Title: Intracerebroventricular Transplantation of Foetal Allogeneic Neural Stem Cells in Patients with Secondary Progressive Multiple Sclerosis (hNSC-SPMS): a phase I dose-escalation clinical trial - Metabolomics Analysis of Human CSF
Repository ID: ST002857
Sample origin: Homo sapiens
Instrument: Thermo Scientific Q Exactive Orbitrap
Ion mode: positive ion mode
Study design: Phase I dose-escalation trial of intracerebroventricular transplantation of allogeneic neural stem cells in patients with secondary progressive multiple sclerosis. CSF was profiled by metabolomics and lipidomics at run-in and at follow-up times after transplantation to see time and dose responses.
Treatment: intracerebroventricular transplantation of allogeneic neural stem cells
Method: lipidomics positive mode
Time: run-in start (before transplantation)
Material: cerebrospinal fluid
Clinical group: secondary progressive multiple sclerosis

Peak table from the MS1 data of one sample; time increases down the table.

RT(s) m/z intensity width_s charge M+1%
12 195.1227 1.4e5 6 - -
13 380.8131 2.3e5 11 - -
13 318.8606 2.3e5 11 - -
13 294.8162 2.2e5 11 - -
13 320.8576 2.2e5 10 - -
13 436.7751 2.2e5 7 - -
13 527.8776 1.8e5 7 - -
13 240.8517 1.6e5 7 - -
13 414.7528 1.4e5 6 - -
14 352.7746 2.5e5 7 - -
14 502.7465 2.4e5 11 - -
14 470.6892 2.0e5 6 - -
14 442.7908 2.0e5 11 - -
14 472.6860 1.9e5 6 - -
14 666.7529 1.9e5 9 - -
14 410.7332 1.9e5 7 - -
14 642.7082 1.7e5 7 - -
14 500.7494 1.6e5 7 - -
14 634.1500 1.4e5 22 - -
14 344.9844 1.4e5 6 - -
16 564.5846 2.5e5 7 - -
16 330.7530 2.4e5 7 - -
16 508.6233 2.2e5 7 - -
16 252.9168 1.5e5 7 - -
17 710.6193 2.6e5 7 - -
17 792.6223 2.5e5 6 - -
17 472.8848 2.4e5 7 - -
17 434.8034 2.4e5 9 - -
17 714.6139 2.3e5 6 - -
17 852.5780 2.3e5 6 - -
17 568.6612 2.3e5 7 - -
17 212.8388 2.2e5 7 - -
17 412.7560 2.2e5 6 - -
17 450.8370 2.1e5 7 - -
17 332.9229 2.1e5 9 - -
17 474.8816 2.1e5 7 - -
17 576.7621 2.0e5 5 - -
17 518.8039 1.9e5 9 - -
17 516.8069 1.8e5 6 - -
17 470.7147 1.8e5 6 - -
